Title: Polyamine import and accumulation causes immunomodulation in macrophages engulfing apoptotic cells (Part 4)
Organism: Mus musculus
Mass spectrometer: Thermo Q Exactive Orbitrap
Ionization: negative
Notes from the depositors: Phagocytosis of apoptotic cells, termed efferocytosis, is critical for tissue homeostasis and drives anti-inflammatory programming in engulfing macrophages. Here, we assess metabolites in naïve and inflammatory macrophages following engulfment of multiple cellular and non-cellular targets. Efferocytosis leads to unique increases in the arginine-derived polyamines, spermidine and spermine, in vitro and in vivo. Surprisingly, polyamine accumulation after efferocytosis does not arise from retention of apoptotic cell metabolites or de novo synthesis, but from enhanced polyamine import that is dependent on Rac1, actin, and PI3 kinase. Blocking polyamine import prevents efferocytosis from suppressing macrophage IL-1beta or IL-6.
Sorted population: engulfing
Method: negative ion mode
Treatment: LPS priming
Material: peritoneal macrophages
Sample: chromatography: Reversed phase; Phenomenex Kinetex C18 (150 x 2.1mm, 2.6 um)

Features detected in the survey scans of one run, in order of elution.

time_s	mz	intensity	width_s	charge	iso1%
77	96.044	7.8e3	5	-	-
77	88.047	7.4e3	6	-	-
77	130.094	6.2e3	5	-	-
77	156.954	1.3e4	28	-	-
78	144.055	9.1e3	8	-	-
78	154.024	6.3e3	5	-	-
79	158.943	1.5e4	35	-	-
79	282.935	7.3e3	2	-	-
79	101.982	7.2e3	9	-	-
79	85.992	6.8e3	14	-	-
80	73.015	7.0e4	43	-	-
80	138.018	1.4e4	6	-	-
80	192.077	7.9e3	12	-	-
80	149.023	7.3e3	3	-	-
81	168.951	8.6e3	6	-	-
81	203.990	8.6e3	3	-	-
81	160.891	3.9e4	42	-	-
81	116.923	2.2e4	18	-	-
81	178.902	2.2e4	30	-	-
81	116.931	1.6e4	28	-	-
81	103.017	1.0e4	5	-	-
81	219.174	1.0e4	36	-	-
82	128.009	6.3e3	6	-	-
82	96.027	6.2e3	3	-	-
82	118.941	1.2e4	29	-	-
82	118.028	6.1e3	5	-	-
83	343.994	8.2e3	5	-	-
83	156.964	6.9e3	13	-	-
83	162.959	7.3e4	34	-	-
83	156.893	3.3e4	43	-	-
83	158.892	2.2e4	40	-	-
83	220.913	1.2e4	31	-	-
83	199.169	1.1e4	37	-	-
83	88.047	9.0e3	9	-	-
83	139.039	8.2e3	3	-	-
83	85.984	7.3e3	4	-	-
83	88.998	7.2e3	4	-	-
84	96.959	5.2e4	46	-	-
84	156.920	3.5e4	39	-	-
84	112.026	8.1e3	29	-	-
84	195.905	8.1e3	18	-	-
84	148.039	6.3e3	4	-	-
84	125.059	5.8e3	4	-	-
84	272.900	5.7e3	5	-	-
84	188.938	2.5e4	34	-	-
84	161.893	2.0e4	38	-	-
84	126.995	1.4e4	23	-	-
84	109.998	6.2e3	8	-	-
85	241.082	1.7e4	8	-	-
85	287.088	1.1e4	15	-	-
85	130.013	6.7e3	8	-	-
85	301.103	5.8e3	5	-	-
85	149.023	5.5e3	5	-	-
86	138.909	1.5e4	40	-	-
86	78.984	6.6e3	8	-	-
86	115.002	6.3e3	5	-	-
86	167.045	6.2e3	5	-	-
86	75.026	1.1e4	36	-	-
86	150.888	7.8e3	14	-	-
86	156.924	6.5e3	3	-	-
87	134.972	6.9e4	34	-	-
87	115.000	1.6e4	42	-	-
87	122.966	1.5e4	28	-	-
87	144.974	1.2e4	34	-	-
87	166.956	1.1e4	23	-	-
87	88.986	9.1e3	29	-	-
87	93.995	7.2e3	4	-	-
87	154.024	7.0e3	5	-	-
87	190.964	5.8e3	4	-	-
87	167.996	5.7e3	3	-	-
87	118.991	5.6e3	5	-	-
88	145.050	1.5e4	9	-	-
89	138.018	1.6e4	2	-	-
89	103.017	9.9e3	5	-	-
89	90.970	8.3e3	13	-	-
89	270.942	8.0e3	6	-	-
89	158.006	6.6e3	4	-	-
89	151.039	7.0e3	6	-	-
89	343.994	5.9e3	6	-	-
90	76.968	1.4e4	37	-	-
90	158.125	9.6e3	38	-	-
90	104.034	8.4e3	14	-	-
90	170.943	7.7e3	5	-	-
90	165.040	7.3e3	7	-	-
90	145.024	6.3e3	3	-	-
90	191.056	6.0e3	2	-	-
90	96.976	1.0e4	26	-	-
91	95.979	1.7e4	28	-	-
91	98.965	7.9e3	9	-	-
92	172.957	2.3e4	37	-	-
92	132.922	2.3e4	41	-	-
92	136.890	8.8e4	16	-	-
92	144.073	7.7e3	10	-	-
93	109.998	6.1e3	4	-	-
93	132.966	6.4e3	10	-	-
93	194.905	4.9e4	26	-	-
93	116.923	1.8e4	4	-	-
93	186.953	9.5e3	14	-	-
94	228.963	1.8e4	22	-	-
94	132.899	1.5e4	16	-	-
